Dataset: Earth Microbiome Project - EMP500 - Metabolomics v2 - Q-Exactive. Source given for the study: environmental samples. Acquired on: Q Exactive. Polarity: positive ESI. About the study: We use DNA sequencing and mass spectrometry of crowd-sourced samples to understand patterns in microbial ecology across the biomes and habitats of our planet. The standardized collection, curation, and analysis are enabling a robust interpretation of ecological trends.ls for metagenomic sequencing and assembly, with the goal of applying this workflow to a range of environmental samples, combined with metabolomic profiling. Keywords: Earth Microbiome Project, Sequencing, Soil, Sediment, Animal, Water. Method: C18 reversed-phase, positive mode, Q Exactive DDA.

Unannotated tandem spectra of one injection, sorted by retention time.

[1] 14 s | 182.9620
Faint | 68.9824; 86.9928; 98.9774; 105.0032; 117.9891; 126.9725; 149.0078; 173.9790; 181.0041
Moderate | 116.9882; 135.9996; 144.9831; 154.0100; 163.9945; 172.9779
Intense | 134.9987; 153.0093; 162.9937

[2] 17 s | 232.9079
Faint | 75.9679; 97.0278; 106.9496; 180.9603; 210.9522
Moderate | 80.9479; 84.9598; 208.9548; 209.9556
Intense | 96.9217; 164.9204

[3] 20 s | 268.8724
Faint | 82.9451; 122.0839; 123.0033; 240.9181
Moderate | 188.9552; 206.9659; 258.9280
Intense | 80.9479; 136.0617; 164.9204

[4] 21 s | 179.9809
Faint | 55.0545; 56.9651; 71.0493; 83.0493; 117.0543; 119.0359; 123.0399; 156.9649; 174.9755
Moderate | 82.0139; 101.0253; 102.9701; 121.0886; 174.9385
Intense | 84.9597; 100.0243; 118.0347; 179.9810

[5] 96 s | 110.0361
Faint | 58.0638; 66.0230; 67.0546; 68.9430; 69.9339; 72.9373; 79.0543; 81.0696; 90.9476; 100.0241; 105.0034
Moderate | 77.9989; 88.0041; 96.0093; 110.0361
Intense | 87.0040

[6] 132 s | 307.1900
Faint | 153.0908
Moderate | 81.0701; 89.0598; 95.0856; 97.0649; 119.0856; 121.1010; 133.1009; 135.0802; 136.0698; 137.0958; 149.0958; 151.0752; 289.1786
Intense | 109.0649; 109.1012; 137.0593; 307.1883

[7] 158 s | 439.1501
Faint | 57.0703; 70.0460; 184.1048; 277.7621; 301.8618
Moderate | 228.2044; 372.1652
Intense | 227.2004; 371.1625

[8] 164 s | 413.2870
Faint | 261.7164; 304.1431
Moderate | 312.2888
Intense | 413.2867

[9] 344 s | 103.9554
Faint | 60.0812
Intense | 62.9294

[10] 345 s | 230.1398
Moderate | 148.0869
Intense | 230.1397

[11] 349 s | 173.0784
Faint | 60.9705; 149.9397
Moderate | 57.0705; 100.1119; 114.0914; 128.1434
Intense | 173.0784

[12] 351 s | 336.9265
Faint | 56.9263; 90.9768; 107.0603; 145.8210; 148.0872; 172.0868; 213.1139; 254.1388
Moderate | 200.9520
Intense | 64.9777

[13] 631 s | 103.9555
Moderate | 58.0655; 60.0812; 95.0488
Intense | 62.9294

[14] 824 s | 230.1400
Moderate | 148.0864
Intense | 230.1399

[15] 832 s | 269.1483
Moderate | 64.9777; 84.0057; 91.8696; 186.9136; 228.1215; 260.0782
Intense | 269.1484

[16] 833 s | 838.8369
Faint | 60.8856; 113.0816; 227.9571; 427.8773
Moderate | 294.9388; 362.9272; 430.9132
Intense | 90.9766; 158.9637; 226.9514

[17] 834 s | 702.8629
Faint | 68.9175; 75.8940; 107.9728; 114.1408; 294.9388; 384.3810; 430.9162
Moderate | 362.9259
Intense | 90.9766; 158.9641; 226.9513

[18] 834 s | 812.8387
Moderate | 158.9643; 226.9511; 230.0351; 404.9147; 422.5177; 628.5313; 713.4444
Intense | 64.9777; 200.9519; 336.9272

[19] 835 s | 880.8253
Moderate | 90.9765; 202.8900; 285.8015; 336.9271; 399.9791; 449.9881; 505.7843
Intense | 64.9778; 200.9523
